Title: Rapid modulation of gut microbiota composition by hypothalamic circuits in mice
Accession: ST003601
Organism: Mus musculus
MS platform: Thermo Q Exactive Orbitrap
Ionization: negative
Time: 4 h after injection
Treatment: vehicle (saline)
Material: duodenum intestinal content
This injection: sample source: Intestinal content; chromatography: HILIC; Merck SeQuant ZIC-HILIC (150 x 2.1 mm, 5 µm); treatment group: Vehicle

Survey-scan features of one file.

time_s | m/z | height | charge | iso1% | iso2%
784 | 134.8664 | 2.3e5 | - | - | -
784 | 233.0783 | 1.1e5 | - | - | -
784 | 276.1200 | 1.0e5 | - | - | -
784 | 154.9295 | 1.0e5 | - | - | -
784 | 116.9299 | 6.5e4 | - | - | -
784 | 144.0395 | 3.1e4 | - | - | -
784 | 132.0679 | 3.1e4 | - | - | -
784 | 238.0206 | 2.5e4 | - | - | -
787 | 136.8644 | 1.2e5 | - | - | -
787 | 107.9951 | 5.3e4 | - | - | -
787 | 78.9593 | 4.9e4 | - | - | -
787 | 370.1735 | 4.0e4 | - | - | -
787 | 88.9886 | 3.1e4 | - | - | -
791 | 224.0781 | 1.9e5 | - | - | -
791 | 224.0417 | 1.7e5 | - | - | -
791 | 202.0842 | 1.7e5 | - | - | -
791 | 181.9482 | 1.4e5 | - | - | -
791 | 216.9290 | 1.3e5 | - | - | -
791 | 88.0412 | 1.2e5 | - | - | -
791 | 232.9447 | 1.1e5 | - | - | -
791 | 217.9924 | 1.0e5 | - | - | -
791 | 157.0129 | 8.3e4 | - | - | -
791 | 130.9586 | 8.0e4 | - | - | -
791 | 248.9604 | 7.4e4 | - | - | -
791 | 160.8432 | 5.8e4 | - | - | -
791 | 226.9969 | 5.1e4 | - | - | -
791 | 129.0318 | 3.6e4 | - | - | -
791 | 118.9054 | 3.3e4 | - | - | -
794 | 132.8691 | 4.1e5 | - | - | -
794 | 129.9770 | 3.0e5 | - | - | -
794 | 91.0283 | 2.9e5 | - | - | -
794 | 246.1096 | 2.4e5 | - | - | -
794 | 235.9539 | 2.3e5 | - | - | -
794 | 196.0552 | 2.2e5 | - | - | -
794 | 180.9740 | 1.4e5 | - | - | -
794 | 66.0098 | 1.2e5 | - | - | -
794 | 157.9774 | 9.9e4 | - | - | -
794 | 119.9483 | 8.8e4 | - | - | -
794 | 208.9351 | 8.6e4 | - | - | -
794 | 254.0154 | 8.0e4 | - | - | -
